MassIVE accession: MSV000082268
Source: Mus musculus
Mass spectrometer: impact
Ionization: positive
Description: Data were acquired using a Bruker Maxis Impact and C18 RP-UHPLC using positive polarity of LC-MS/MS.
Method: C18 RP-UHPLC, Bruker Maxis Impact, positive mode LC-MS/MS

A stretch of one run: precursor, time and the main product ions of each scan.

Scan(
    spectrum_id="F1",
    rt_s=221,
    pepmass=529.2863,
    data=[(525.7788, 74), (520.2982, 80), (519.7964, 111), (511.7822, 97), (478.2239, 115), (444.2448, 154), (339.1987, 76), (331.1571, 112), (313.1471, 71), (293.1110, 196), (292.1256, 228), (249.1564, 81), (247.1046, 182), (244.1259, 230), (235.1045, 94), (229.1515, 249), (226.1154, 135), (211.1408, 97), (207.1095, 188), (183.1465, 331), (182.0786, 447), (165.0522, 369), (155.0789, 98), (137.0768, 91), (136.0733, 999), (129.1000, 593), (127.0842, 77), (123.0418, 98), (121.0817, 81), (120.0785, 991), (119.0469, 67), (101.0691, 115), (86.0947, 137), (84.0793, 88), (84.0428, 151), (70.0639, 90)]
)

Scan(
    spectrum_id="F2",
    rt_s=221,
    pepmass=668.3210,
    data=[(521.2538, 40), (360.1985, 27), (359.1961, 210), (358.1933, 999), (340.1823, 52), (311.1353, 53), (284.1431, 37), (283.1405, 176), (261.1411, 95), (245.1104, 24), (244.1341, 26), (243.1311, 193), (228.1028, 60), (227.0998, 468), (200.1081, 33), (199.1050, 282), (136.0732, 163), (120.0786, 107), (70.0639, 33)]
)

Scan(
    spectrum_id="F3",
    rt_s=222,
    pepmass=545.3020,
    data=[(511.2482, 46), (414.2084, 48), (352.1626, 37), (351.1997, 41), (341.2137, 74), (326.1685, 36), (316.1429, 71), (315.1415, 390), (299.1178, 51), (298.1145, 268), (287.1461, 100), (270.1202, 44), (228.1301, 35), (227.0988, 66), (225.0998, 82), (217.1300, 78), (215.1149, 102), (205.1129, 54), (204.1104, 357), (200.1365, 82), (188.0677, 64), (187.0840, 190), (184.1107, 39), (183.1101, 86), (182.1261, 45), (181.0584, 53), (171.0612, 54), (170.0574, 348), (160.0924, 129), (159.0892, 999), (132.0993, 50), (132.0779, 66), (130.0623, 76), (129.0997, 80), (120.0783, 68), (86.0950, 42)]
)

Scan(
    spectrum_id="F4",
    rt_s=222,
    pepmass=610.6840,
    data=[(527.3091, 56), (430.2264, 79), (414.2294, 76), (412.2129, 59), (388.2489, 69), (356.2260, 55), (331.1562, 164), (313.1471, 88), (311.1664, 75), (286.1353, 78), (260.1400, 82), (257.1571, 83), (240.1322, 218), (239.1467, 177), (230.1112, 242), (229.1172, 55), (228.1723, 71), (227.1718, 359), (212.1006, 99), (202.1179, 74), (201.1207, 171), (200.1815, 170), (199.1777, 999), (185.1621, 91), (173.1251, 134), (171.1106, 97), (161.0887, 60), (136.0731, 81), (130.1031, 58), (129.0999, 999), (120.0788, 120), (119.0788, 78), (101.0679, 95), (86.0949, 498), (84.0791, 155), (84.0445, 55)]
)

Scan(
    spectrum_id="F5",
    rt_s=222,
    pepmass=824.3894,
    data=[(824.3864, 42), (798.3240, 43), (686.3157, 42), (685.8162, 76), (673.3301, 60), (645.3350, 34), (631.2861, 33), (581.2519, 39), (580.7473, 66), (575.2767, 45), (572.2349, 40), (526.2615, 100), (498.2708, 33), (430.2125, 41), (429.2113, 229), (428.2090, 999), (411.1861, 38), (395.2241, 103), (377.2132, 45), (367.2295, 68), (332.1595, 54), (331.1564, 279), (323.1672, 124), (314.1324, 38), (296.1570, 73), (280.1259, 37), (279.1306, 33), (278.1471, 69), (268.1623, 48), (234.1049, 53), (226.1151, 125), (217.0794, 39), (216.0951, 48), (212.1362, 44), (195.1094, 66), (120.0782, 82)]
)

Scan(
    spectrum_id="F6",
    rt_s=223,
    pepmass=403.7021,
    data=[(321.1924, 28), (318.1758, 66), (316.1616, 25), (300.1647, 63), (296.1568, 30), (248.1419, 42), (247.1398, 236), (246.1140, 42), (245.1101, 316), (235.1414, 26), (227.0993, 31), (222.1237, 39), (220.1492, 66), (219.1456, 458), (218.1331, 39), (217.1301, 209), (174.1255, 24), (169.0941, 148), (153.0988, 26), (148.0576, 27), (146.1147, 25), (141.0990, 138), (136.0730, 244), (121.0813, 79), (120.0781, 999), (103.0519, 40), (72.0793, 26), (70.0638, 157)]
)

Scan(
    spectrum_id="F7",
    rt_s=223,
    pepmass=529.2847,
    data=[(519.7957, 47), (511.7820, 56), (478.2226, 77), (444.2433, 81), (331.1557, 60), (313.1451, 44), (293.1095, 107), (292.1253, 126), (284.1340, 77), (274.1497, 62), (247.1039, 112), (244.1262, 114), (235.1032, 61), (230.1542, 100), (229.1508, 999), (226.1143, 87), (217.1300, 52), (211.1394, 51), (207.1086, 105), (183.1464, 215), (182.0781, 244), (165.0518, 237), (155.0782, 488), (147.0408, 50), (137.0753, 59), (136.0731, 599), (129.0993, 378), (127.0844, 300), (123.0407, 52), (121.0821, 62), (120.0782, 639), (101.0686, 71), (86.0948, 97), (84.0792, 79), (84.0430, 97), (70.0642, 111)]
)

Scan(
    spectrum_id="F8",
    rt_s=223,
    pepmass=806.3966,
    data=[(806.3957, 142), (563.2967, 31), (562.2929, 86), (561.2661, 46), (560.2632, 140), (534.2993, 58), (491.2336, 22), (490.2299, 111), (489.2271, 387), (420.2212, 25), (415.2280, 63), (393.1809, 20), (392.1779, 97), (318.1767, 86), (316.1610, 87), (296.1565, 34), (288.1667, 30), (247.1400, 117), (246.1131, 122), (245.1099, 999), (219.1457, 82), (217.1301, 145), (169.0939, 64), (120.0784, 72)]
)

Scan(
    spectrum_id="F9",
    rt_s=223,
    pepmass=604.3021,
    data=[(579.6086, 81), (537.2521, 79), (351.1720, 166), (341.1864, 93), (336.1975, 165), (324.1609, 76), (284.1340, 81), (269.1093, 383), (252.1049, 421), (237.1310, 384), (235.0771, 140), (226.1143, 77), (224.1093, 104), (223.1044, 114), (220.1040, 155), (209.1356, 155), (207.0838, 237), (199.1406, 363), (183.1467, 275), (182.0780, 670), (181.0934, 106), (171.1461, 724), (166.0577, 284), (165.0509, 351), (164.1140, 76), (159.0889, 139), (147.0405, 78), (137.0754, 100), (136.0727, 838), (129.0996, 209), (111.0712, 82), (110.0690, 999), (86.0944, 118), (84.0428, 82), (72.0794, 216), (70.0639, 154)]
)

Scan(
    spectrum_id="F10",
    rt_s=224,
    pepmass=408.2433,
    data=[(263.1336, 28), (245.1799, 21), (236.1438, 22), (235.1394, 164), (234.1206, 22), (217.0959, 21), (190.1169, 20), (172.0733, 21), (146.1135, 125), (137.0769, 92), (136.0726, 999), (129.0996, 22), (120.0780, 126), (119.0462, 36), (86.0957, 42), (72.0797, 39)]
)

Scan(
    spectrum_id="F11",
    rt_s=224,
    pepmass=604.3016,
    data=[(351.1689, 132), (341.1868, 86), (336.1994, 134), (269.1094, 275), (256.1405, 86), (252.1047, 353), (237.1305, 376), (235.0779, 102), (227.1012, 84), (226.1161, 85), (224.1089, 106), (223.1048, 100), (220.1038, 93), (211.1395, 88), (209.1361, 107), (207.0835, 196), (199.1411, 339), (185.1617, 93), (183.1449, 242), (182.0776, 512), (171.1453, 644), (166.0567, 282), (165.0511, 327), (159.0869, 147), (156.0744, 97), (147.0410, 95), (137.0759, 91), (136.0721, 812), (129.0997, 323), (123.0409, 107), (119.0466, 84), (112.0843, 83), (110.0683, 999), (86.0945, 174), (72.0797, 193), (70.0637, 176)]
)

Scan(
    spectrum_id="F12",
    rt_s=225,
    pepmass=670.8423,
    data=[(621.3067, 73), (616.3071, 91), (540.7814, 80), (540.2784, 245), (539.7792, 357), (503.2735, 76), (502.2691, 198), (474.2725, 114), (471.2304, 88), (470.2269, 356), (418.7222, 85), (418.2214, 206), (417.7199, 318), (365.2137, 112), (360.1868, 85), (358.1913, 158), (337.2182, 145), (302.1461, 102), (263.1341, 269), (261.1187, 78), (252.1043, 152), (245.1236, 373), (236.1427, 99), (235.1389, 611), (227.0987, 83), (218.1328, 151), (217.1296, 999), (185.1254, 112), (155.0779, 102), (137.0751, 88), (136.0728, 902), (129.1000, 160), (120.0780, 208), (110.0687, 163), (86.0945, 87), (70.0638, 87)]
)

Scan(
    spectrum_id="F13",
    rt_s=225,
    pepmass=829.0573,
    data=[(824.8829, 47), (798.3220, 58), (686.3160, 82), (685.8129, 87), (677.3025, 43), (673.3265, 85), (645.3304, 44), (589.2869, 49), (581.2464, 56), (580.7447, 82), (572.2369, 52), (526.2614, 137), (444.2267, 45), (443.2249, 215), (442.2216, 999), (429.2101, 48), (428.2074, 111), (395.2219, 150), (377.2129, 51), (367.2272, 73), (363.1702, 42), (346.1749, 59), (345.1709, 309), (331.1540, 45), (328.1441, 64), (323.1659, 199), (296.1549, 124), (295.1716, 48), (278.1436, 88), (231.0920, 66), (230.1086, 56), (226.1138, 184), (212.1356, 75), (195.1083, 97), (159.0877, 40), (120.0775, 118)]
)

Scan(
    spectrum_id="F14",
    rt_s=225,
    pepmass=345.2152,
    data=[(302.1937, 53), (261.1306, 53), (252.1491, 139), (251.1454, 639), (235.1184, 39), (234.1208, 107), (229.1510, 156), (224.1525, 79), (223.1505, 680), (206.1266, 49), (205.1335, 38), (183.1452, 77), (179.1334, 59), (178.1302, 383), (167.0618, 35), (166.0562, 92), (138.0643, 68), (129.0991, 48), (120.0742, 40), (116.0675, 178), (111.0690, 36), (110.0687, 999), (95.0545, 40), (86.0943, 125), (70.0628, 146)]
)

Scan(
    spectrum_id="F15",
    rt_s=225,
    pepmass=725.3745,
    data=[(523.2471, 26), (426.1951, 51), (400.2560, 23), (399.2533, 90), (328.1317, 79), (327.1281, 352), (301.1896, 169), (300.1865, 999), (300.1373, 84), (299.1337, 429), (292.1243, 22), (212.1436, 58), (211.1402, 380), (203.1351, 172), (197.1253, 43), (184.1487, 47), (183.1458, 393), (169.1303, 22), (136.0729, 227), (86.0945, 20), (70.0639, 28)]
)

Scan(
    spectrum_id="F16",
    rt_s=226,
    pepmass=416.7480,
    data=[(415.1989, 104), (404.2215, 71), (379.2012, 199), (344.1647, 159), (305.1550, 103), (288.1952, 88), (287.1434, 243), (272.1735, 89), (271.1711, 505), (258.1548, 146), (241.1293, 91), (229.1490, 81), (228.1293, 142), (205.0937, 204), (187.0826, 104), (186.1243, 91), (177.0981, 541), (175.1153, 117), (171.1089, 358), (170.0574, 116), (165.0981, 71), (159.0881, 376), (158.0908, 79), (157.0933, 339), (144.0783, 71), (143.1148, 216), (136.0732, 83), (132.0777, 73), (130.0628, 135), (129.0987, 560), (121.0808, 133), (120.0778, 999), (115.0833, 117), (112.0840, 133), (86.0944, 616), (72.0788, 159)]
)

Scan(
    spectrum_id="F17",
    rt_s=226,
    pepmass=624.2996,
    data=[(622.0163, 999), (558.0045, 40), (539.9934, 105), (477.9784, 36), (475.9848, 22), (455.9778, 21), (326.1638, 39), (233.1461, 33), (197.1253, 31), (169.1290, 35), (146.1143, 53), (129.0988, 21), (120.0772, 27), (110.0692, 22), (86.0941, 22)]
)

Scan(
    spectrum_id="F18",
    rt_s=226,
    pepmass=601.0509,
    data=[(599.2344, 265), (336.1957, 143), (324.1599, 166), (316.1267, 168), (315.1394, 191), (270.1158, 142), (269.1085, 373), (240.1301, 122), (237.1297, 315), (227.0992, 362), (225.0920, 218), (223.1042, 108), (220.1037, 153), (217.1290, 239), (213.1551, 258), (209.1356, 111), (205.0926, 159), (200.1348, 163), (188.0660, 539), (185.1604, 373), (183.1447, 185), (182.0768, 614), (171.1449, 145), (166.0576, 268), (165.0508, 306), (159.0879, 240), (152.0772, 123), (136.0723, 990), (130.0624, 112), (129.0990, 999), (120.0781, 270), (112.0845, 105), (110.0682, 872), (86.0946, 506), (84.0779, 183), (70.0630, 280)]
)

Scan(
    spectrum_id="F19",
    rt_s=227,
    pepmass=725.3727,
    data=[(672.3713, 170), (527.2722, 71), (519.7968, 194), (515.3406, 82), (421.1646, 287), (404.1375, 80), (395.2230, 73), (355.1920, 103), (341.1750, 206), (328.1306, 71), (327.1283, 390), (310.2039, 89), (301.1870, 149), (300.1855, 831), (300.1364, 86), (299.1322, 480), (292.1237, 596), (275.0969, 126), (264.1299, 86), (258.1386, 86), (258.1039, 125), (244.1243, 148), (227.0979, 76), (226.1126, 135), (211.1405, 468), (203.1345, 170), (197.1244, 209), (183.1456, 442), (181.0931, 459), (169.1296, 208), (137.0750, 79), (136.0725, 999), (129.0987, 215), (120.0781, 142), (86.0949, 102), (70.0635, 114)]
)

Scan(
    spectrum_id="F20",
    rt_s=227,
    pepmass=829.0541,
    data=[(798.3207, 73), (686.3163, 69), (685.8068, 66), (673.3256, 77), (589.2840, 52), (581.2440, 59), (580.7438, 87), (572.2366, 69), (526.2575, 122), (443.2236, 239), (442.2215, 999), (430.2096, 62), (429.2087, 160), (428.2051, 271), (395.2215, 174), (377.2121, 63), (367.2277, 115), (346.1729, 69), (345.1701, 307), (331.1547, 124), (328.1435, 53), (324.1660, 63), (323.1655, 225), (296.1552, 129), (295.1696, 52), (278.1442, 123), (231.0939, 84), (230.1089, 78), (226.1133, 220), (216.0930, 55), (212.1343, 87), (195.1085, 122), (159.0876, 62), (126.0516, 55), (120.0775, 177), (101.0673, 53)]
)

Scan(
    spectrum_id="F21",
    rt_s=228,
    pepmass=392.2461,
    data=[(261.1541, 24), (245.1805, 69), (234.1625, 33), (233.1597, 233), (121.0808, 89), (120.0774, 999), (103.0514, 26), (86.0940, 151)]
)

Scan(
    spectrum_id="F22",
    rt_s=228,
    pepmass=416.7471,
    data=[(415.2323, 262), (415.1932, 50), (414.2286, 819), (379.1975, 84), (344.1617, 76), (323.1749, 60), (305.1518, 47), (302.1487, 185), (301.1454, 999), (287.1419, 126), (276.1252, 60), (272.1733, 54), (271.1696, 191), (267.1656, 52), (231.1458, 47), (228.1284, 122), (226.1278, 50), (205.0929, 95), (188.0647, 203), (177.0988, 188), (171.1071, 139), (158.0903, 52), (157.0928, 242), (154.0802, 103), (143.1146, 113), (142.0580, 103), (129.0979, 383), (121.0814, 70), (120.0774, 643), (115.0793, 62), (112.0835, 56), (110.0685, 60), (86.0938, 242), (84.0789, 58), (72.0784, 87), (70.0631, 54)]
)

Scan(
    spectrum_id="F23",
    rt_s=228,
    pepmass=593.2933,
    data=[(523.2802, 34), (517.2752, 37), (516.2366, 46), (476.2464, 46), (467.7447, 46), (412.1846, 70), (358.1968, 32), (345.1495, 52), (301.1555, 57), (284.1310, 34), (279.1651, 40), (273.1148, 42), (245.1228, 133), (235.1033, 55), (233.1592, 86), (227.1052, 34), (217.1285, 86), (217.0958, 34), (216.0932, 42), (208.1090, 31), (207.1065, 204), (189.0999, 35), (183.1458, 33), (166.0827, 137), (162.0874, 57), (159.0876, 47), (136.0724, 96), (129.0986, 144), (121.0805, 105), (120.0774, 999), (115.0835, 36), (110.0677, 33), (105.0626, 38), (101.0668, 53), (86.0943, 101), (84.0419, 34)]
)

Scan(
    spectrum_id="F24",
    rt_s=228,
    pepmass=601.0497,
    data=[(482.3364, 153), (454.3385, 115), (341.1847, 106), (336.1943, 122), (324.1591, 134), (269.1068, 388), (261.1525, 132), (256.1669, 117), (240.1302, 116), (237.1291, 272), (227.1040, 126), (225.0912, 271), (220.1049, 157), (213.1557, 308), (209.0945, 158), (197.1024, 114), (188.0681, 156), (185.1608, 421), (183.1443, 182), (182.0758, 563), (171.1443, 174), (166.0555, 213), (165.0518, 252), (159.0871, 180), (157.0938, 118), (136.0729, 885), (130.0613, 118), (129.0985, 927), (120.0789, 203), (112.0824, 108), (111.0695, 99), (110.0681, 999), (86.0945, 549), (84.0791, 240), (72.0782, 123), (70.0630, 207)]
)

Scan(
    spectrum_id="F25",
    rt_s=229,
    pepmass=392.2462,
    data=[(245.1803, 46), (234.1624, 22), (233.1592, 158), (121.0805, 89), (120.0773, 999), (103.0511, 28), (86.0940, 155)]
)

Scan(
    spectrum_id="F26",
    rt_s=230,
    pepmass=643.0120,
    data=[(530.3265, 216), (478.2538, 109), (465.2471, 118), (464.7417, 150), (379.1926, 115), (367.2274, 84), (351.1954, 325), (339.2314, 103), (310.2074, 115), (284.1321, 79), (277.1484, 101), (269.1594, 84), (268.1588, 192), (266.1070, 137), (256.1392, 82), (250.1573, 82), (249.1538, 522), (240.1662, 97), (228.1272, 86), (217.1289, 80), (211.1389, 184), (183.1453, 280), (181.0935, 129), (175.1141, 132), (159.0882, 156), (155.0772, 350), (137.0757, 104), (136.0720, 999), (129.0985, 349), (127.0823, 105), (120.0774, 89), (110.0674, 116), (101.0681, 80), (86.0940, 220), (84.0438, 73), (70.0636, 93)]
)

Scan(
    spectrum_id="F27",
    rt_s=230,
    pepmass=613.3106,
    data=[(507.5886, 46), (489.2536, 55), (473.2283, 45), (471.2134, 40), (445.2331, 38), (374.1622, 53), (333.1857, 43), (326.1630, 160), (316.1593, 41), (262.0970, 82), (248.1413, 43), (247.1388, 280), (245.1226, 147), (240.1295, 87), (228.1000, 35), (227.0974, 272), (220.1468, 95), (219.1440, 640), (218.1340, 36), (217.1283, 303), (201.1193, 51), (199.1020, 142), (186.1185, 103), (183.1461, 55), (169.0929, 157), (159.0877, 210), (141.0980, 150), (136.0730, 64), (130.0997, 42), (129.0991, 283), (121.0793, 83), (120.0773, 999), (110.0675, 77), (86.0941, 67), (84.0789, 63), (70.0636, 124)]
)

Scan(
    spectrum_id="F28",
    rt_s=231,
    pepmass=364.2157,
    data=[(293.1774, 24), (191.1134, 150), (146.1133, 116), (121.0807, 75), (120.0776, 999), (86.0944, 55)]
)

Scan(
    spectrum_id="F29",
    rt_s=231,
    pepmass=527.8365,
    data=[(497.2992, 113), (468.3421, 196), (400.2473, 190), (383.2452, 104), (382.2344, 162), (362.2330, 153), (355.2617, 115), (348.2368, 133), (314.2007, 131), (298.1718, 142), (254.1430, 122), (252.1646, 105), (242.1814, 153), (233.1439, 875), (227.1712, 142), (215.1355, 182), (201.1185, 104), (199.1757, 579), (197.1252, 154), (187.1412, 220), (187.1021, 105), (185.0882, 152), (183.1455, 131), (171.1107, 147), (169.1284, 264), (157.0948, 142), (136.0728, 257), (132.0979, 339), (130.1027, 139), (129.0983, 999), (120.0773, 371), (110.0692, 196), (101.0669, 103), (86.0939, 474), (84.0793, 210), (70.0635, 249)]
)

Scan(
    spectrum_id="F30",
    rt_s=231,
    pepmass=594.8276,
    data=[(589.3715, 130), (568.4263, 118), (567.4215, 151), (482.3332, 470), (470.2953, 110), (454.3393, 314), (369.2563, 179), (352.2231, 130), (284.1179, 187), (270.1875, 124), (256.1700, 251), (253.1603, 220), (243.1292, 219), (242.1451, 350), (239.1453, 425), (234.1434, 110), (231.1187, 232), (230.1457, 162), (226.1131, 135), (209.0988, 123), (200.1344, 167), (199.0990, 123), (197.1248, 127), (181.0949, 118), (171.1089, 184), (159.0885, 116), (155.0768, 118), (136.0713, 268), (130.0990, 127), (129.0992, 999), (120.0768, 458), (110.0696, 235), (101.0685, 189), (86.0944, 500), (84.0783, 206), (70.0630, 190)]
)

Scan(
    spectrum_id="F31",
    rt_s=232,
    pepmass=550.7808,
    data=[(399.1930, 162), (366.2116, 90), (365.2123, 255), (338.2209, 123), (337.2147, 394), (263.1349, 94), (252.1287, 152), (247.1394, 136), (245.1231, 164), (240.1643, 110), (235.1382, 195), (231.1115, 155), (230.1079, 999), (226.1153, 112), (219.1454, 110), (217.1291, 319), (213.0817, 182), (197.1237, 56), (186.1179, 59), (184.1476, 58), (183.1454, 273), (183.1085, 61), (169.1297, 54), (156.0759, 64), (155.0778, 302), (137.0757, 60), (136.0721, 543), (133.0574, 95), (129.0991, 374), (120.0773, 373), (115.0837, 82), (110.0682, 124), (86.0942, 199), (84.0792, 107), (72.0787, 71), (70.0628, 181)]
)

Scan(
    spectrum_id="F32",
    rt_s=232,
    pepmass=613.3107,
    data=[(609.3250, 42), (522.2814, 45), (521.2801, 239), (520.2766, 886), (464.7318, 47), (464.2305, 84), (424.2274, 51), (423.2259, 181), (383.2129, 60), (382.7013, 111), (366.2069, 212), (365.2112, 175), (338.2202, 58), (337.2166, 310), (301.1875, 52), (300.1861, 381), (269.1552, 50), (261.1192, 51), (255.1657, 47), (252.1284, 108), (245.1235, 113), (235.1378, 91), (217.1283, 227), (202.1215, 105), (201.1187, 999), (183.1458, 133), (174.1277, 84), (173.1244, 850), (156.0731, 399), (155.0779, 162), (136.0720, 287), (129.0985, 89), (120.0776, 81), (110.0686, 90), (86.0943, 87), (70.0632, 58)]
)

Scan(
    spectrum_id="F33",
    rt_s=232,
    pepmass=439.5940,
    data=[(436.2075, 45), (391.1938, 35), (355.2652, 38), (342.1693, 118), (339.1976, 58), (337.2505, 46), (325.1479, 48), (294.1768, 73), (293.2056, 36), (281.1054, 39), (242.1813, 109), (235.1043, 44), (229.0893, 93), (228.1290, 159), (224.1725, 56), (212.0642, 46), (200.1362, 41), (200.0670, 68), (197.1591, 101), (184.0684, 62), (175.0834, 49), (166.0832, 243), (149.0582, 45), (139.0834, 38), (136.0737, 59), (131.0441, 36), (130.1017, 83), (130.0606, 49), (129.0988, 931), (121.0817, 119), (120.0775, 999), (110.0688, 58), (103.0504, 80), (87.0987, 35), (86.0952, 128), (84.0781, 214)]
)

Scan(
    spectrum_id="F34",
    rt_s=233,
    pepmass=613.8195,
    data=[(521.2773, 259), (520.2775, 785), (464.2308, 67), (424.2268, 57), (423.2251, 188), (382.7019, 59), (366.2079, 182), (365.2101, 227), (338.2204, 92), (337.2138, 356), (300.1854, 353), (269.1581, 43), (263.1349, 47), (261.1193, 91), (252.1290, 110), (246.1278, 56), (245.1223, 124), (240.1660, 51), (235.1385, 93), (233.1227, 55), (217.1279, 222), (202.1235, 98), (201.1187, 999), (183.1449, 133), (174.1284, 98), (173.1239, 928), (159.0892, 60), (156.0732, 403), (155.0771, 198), (136.0724, 299), (129.0979, 191), (120.0773, 151), (110.0676, 111), (86.0946, 164), (72.0794, 65), (70.0629, 51)]
)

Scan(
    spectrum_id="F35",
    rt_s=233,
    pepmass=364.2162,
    data=[(219.1078, 37), (217.1514, 104), (191.1125, 111), (146.1144, 274), (121.0815, 113), (120.0774, 999), (86.0945, 68)]
)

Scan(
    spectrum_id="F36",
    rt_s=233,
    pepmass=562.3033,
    data=[(560.2532, 174), (478.2234, 77), (341.1737, 69), (339.1974, 83), (281.1481, 92), (247.1052, 73), (245.1225, 57), (244.1201, 90), (242.1431, 51), (240.1311, 50), (231.1212, 83), (229.1526, 52), (217.1276, 58), (207.1094, 104), (201.1189, 88), (185.1634, 54), (183.1438, 258), (171.1061, 59), (166.0865, 47), (159.0871, 177), (143.1157, 53), (141.0986, 79), (137.0762, 108), (136.0719, 999), (130.1019, 60), (130.0460, 58), (129.0984, 593), (127.0846, 48), (121.0813, 51), (120.0774, 643), (115.0833, 50), (110.0686, 207), (101.0668, 62), (86.0934, 281), (84.0779, 121), (70.0619, 76)]
)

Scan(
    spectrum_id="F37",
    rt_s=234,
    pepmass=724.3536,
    data=[(671.3264, 172), (658.8086, 129), (653.3159, 94), (570.2812, 178), (552.2446, 135), (551.7454, 172), (543.2418, 181), (542.7387, 307), (542.2850, 95), (499.2291, 102), (475.2088, 246), (457.1980, 141), (423.2139, 112), (391.6809, 128), (346.1690, 191), (328.1586, 172), (327.1641, 255), (326.1635, 766), (285.1147, 203), (245.1220, 194), (234.1488, 120), (233.1440, 999), (217.1280, 176), (216.0933, 200), (215.1346, 275), (201.1194, 110), (198.0829, 115), (197.1237, 616), (187.1392, 209), (173.1242, 163), (169.1291, 577), (132.0984, 204), (129.0984, 110), (120.0775, 245), (86.0937, 288), (70.0638, 113)]
)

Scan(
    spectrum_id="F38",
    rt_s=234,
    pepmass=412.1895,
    data=[(362.1967, 25), (361.1899, 195), (345.1676, 21), (344.1649, 95), (343.1794, 23), (327.1375, 21), (326.1539, 61), (309.1272, 27), (302.1388, 23), (298.1107, 28), (288.1266, 45), (284.1318, 27), (281.1311, 24), (270.1156, 45), (249.1176, 32), (203.1156, 35), (188.0662, 51), (187.0806, 25), (180.0977, 27), (177.0497, 22), (175.1150, 56), (170.0558, 53), (160.0891, 26), (159.0874, 285), (158.0930, 47), (157.0564, 85), (146.0564, 21), (139.0466, 25), (132.0770, 62), (130.0604, 80), (121.0802, 102), (120.0776, 999), (118.0620, 20), (112.0828, 47), (103.0511, 105), (102.0519, 36)]
)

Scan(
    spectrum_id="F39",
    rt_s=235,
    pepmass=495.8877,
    data=[(482.3333, 130), (462.2468, 80), (454.3359, 86), (451.2527, 94), (284.1314, 127), (266.1197, 73), (258.1381, 84), (256.1692, 135), (256.1397, 114), (249.0901, 99), (240.1258, 82), (239.1449, 267), (233.1612, 87), (231.1159, 94), (230.1455, 115), (226.1499, 72), (221.1002, 78), (209.0984, 87), (208.0989, 71), (201.1209, 92), (197.1209, 102), (185.1249, 73), (181.0932, 108), (173.1232, 115), (169.1309, 139), (159.0863, 115), (155.0867, 78), (137.0745, 81), (136.0717, 573), (130.1023, 131), (129.0990, 999), (120.0781, 300), (110.0683, 224), (86.0939, 291), (84.0788, 317), (70.0631, 148)]
)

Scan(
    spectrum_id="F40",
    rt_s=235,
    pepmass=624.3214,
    data=[(622.0154, 999), (607.3080, 25), (593.2910, 23), (558.0054, 34), (539.9927, 96), (494.2272, 30), (477.9790, 46), (475.9831, 23), (393.9599, 24), (365.1845, 26), (316.1431, 22), (258.1165, 24), (251.1445, 38), (223.1504, 21), (217.0770, 116), (211.1400, 25), (189.0826, 64), (183.1444, 31), (171.0727, 32), (129.0999, 25), (116.0672, 112), (110.0678, 71)]
)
